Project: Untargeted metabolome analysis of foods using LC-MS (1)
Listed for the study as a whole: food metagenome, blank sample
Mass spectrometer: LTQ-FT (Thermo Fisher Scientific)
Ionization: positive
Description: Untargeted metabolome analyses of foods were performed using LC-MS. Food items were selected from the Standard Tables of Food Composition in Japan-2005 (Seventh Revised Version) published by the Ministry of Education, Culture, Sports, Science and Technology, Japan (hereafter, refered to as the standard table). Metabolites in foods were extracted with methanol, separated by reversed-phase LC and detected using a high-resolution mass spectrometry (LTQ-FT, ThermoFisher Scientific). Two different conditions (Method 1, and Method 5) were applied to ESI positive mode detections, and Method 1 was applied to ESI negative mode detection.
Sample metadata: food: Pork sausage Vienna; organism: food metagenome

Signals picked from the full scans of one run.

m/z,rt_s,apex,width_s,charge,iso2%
612.644,3400,9.9e3,75,-,-
457.208,3404,7.9e4,26,1,-
687.291,3404,4.6e4,19,1,-
302.138,3404,4.5e4,26,1,-
320.149,3404,7.4e3,22,-,-
846.069,3404,6.4e3,32,-,-
422.257,3404,3.2e3,33,-,-
631.275,3408,3.2e4,19,1,-
478.188,3408,2.2e4,16,-,-
750.199,3408,1.3e4,51,-,-
517.717,3408,1.1e4,56,-,-
241.082,3411,1.7e4,19,-,-
1120.616,3411,9.9e3,55,-,-
918.335,3416,1.5e4,21,-,-
1120.600,3416,9.8e3,66,-,-
1124.122,3416,8.0e3,29,-,-
360.238,3425,5.9e3,36,-,-
638.233,3430,5.2e4,17,1,-
613.691,3434,6.5e3,29,-,-
392.228,3434,5.4e3,88,-,-
172.169,3434,4.1e3,42,-,-
458.662,3437,1.0e4,15,-,-
967.417,3440,1.0e4,65,-,-
363.215,3440,8.3e3,15,-,-
1122.369,3440,7.2e3,57,-,-
273.169,3440,5.4e3,75,-,-
631.275,3444,5.1e4,21,1,-
459.224,3444,1.4e4,36,-,-
348.181,3453,1.6e4,21,-,-
518.836,3457,6.4e3,28,-,-
371.225,3457,4.9e3,65,-,-
504.339,3457,3.8e3,43,-,-
516.298,3462,9.0e4,19,1,-
419.169,3462,3.6e4,24,1,-
533.324,3462,1.7e4,19,-,-
504.219,3462,1.3e4,21,-,-
401.159,3462,1.2e4,19,-,-
311.222,3466,4.1e3,34,-,-
346.164,3469,4.1e4,44,1,-
846.065,3469,7.8e3,33,-,-
847.056,3469,6.8e3,88,-,-
357.246,3469,5.4e3,63,-,-
359.263,3473,4.5e3,65,-,-
172.169,3473,4.0e3,91,-,-
478.188,3477,2.1e4,21,-,-
318.190,3480,6.8e3,87,-,-
440.268,3480,4.3e3,40,-,-
480.175,3484,1.4e4,15,-,-
287.222,3484,3.8e3,23,-,-
350.196,3491,1.7e4,23,-,-
612.645,3491,1.0e4,31,-,-
613.815,3491,7.6e3,23,-,-
610.560,3491,6.3e3,37,-,-
343.264,3491,5.3e3,29,-,-
211.096,3496,2.8e4,24,-,-
331.116,3496,1.6e4,45,-,-
444.175,3496,1.1e4,38,-,-
348.180,3499,2.6e4,20,-,-
666.337,3499,1.4e4,15,-,-
516.972,3503,9.7e3,97,-,-
510.222,3503,7.6e3,21,-,-
199.988,3511,4.4e4,18,-,-
227.983,3511,2.5e4,17,-,-
610.568,3511,7.6e3,21,-,-
325.215,3511,4.6e3,29,-,-
372.238,3514,6.7e3,9,-,-
360.275,3517,9.4e3,33,-,-
181.086,3517,8.3e3,22,-,-
638.233,3525,5.7e4,20,1,-
517.716,3525,1.2e4,95,-,-
371.224,3525,4.3e3,148,-,-
989.526,3529,7.2e4,20,1,-
199.987,3529,3.0e4,16,-,-
675.745,3532,9.3e3,71,-,-
526.218,3532,8.3e3,15,-,-
422.255,3532,6.0e3,103,-,-
281.185,3537,6.0e4,216,1,-
482.183,3537,1.5e4,27,-,-
346.165,3537,1.0e4,15,-,-
341.252,3541,3.4e3,19,-,-
350.196,3548,2.8e4,20,-,-
466.315,3552,1.5e4,20,-,-
1127.648,3552,6.8e3,20,-,-
199.028,3552,3.8e3,28,-,-
962.235,3555,1.1e4,28,-,-
253.179,3557,9.3e3,14,-,-
518.836,3560,6.6e3,102,-,-
271.189,3560,5.9e3,25,-,-
384.237,3564,1.7e4,20,-,-
401.159,3564,1.3e4,22,-,-
532.227,3564,9.7e3,25,-,-
673.221,3564,9.5e3,65,-,-
357.246,3564,4.6e3,32,-,-
638.232,3568,4.3e4,20,1,-
419.169,3568,3.2e4,20,-,-
612.643,3577,1.0e4,43,-,-
325.213,3577,6.6e3,54,-,-
368.242,3580,2.2e4,18,-,-
1127.636,3580,8.7e3,36,-,-
402.148,3584,3.2e4,25,1,-
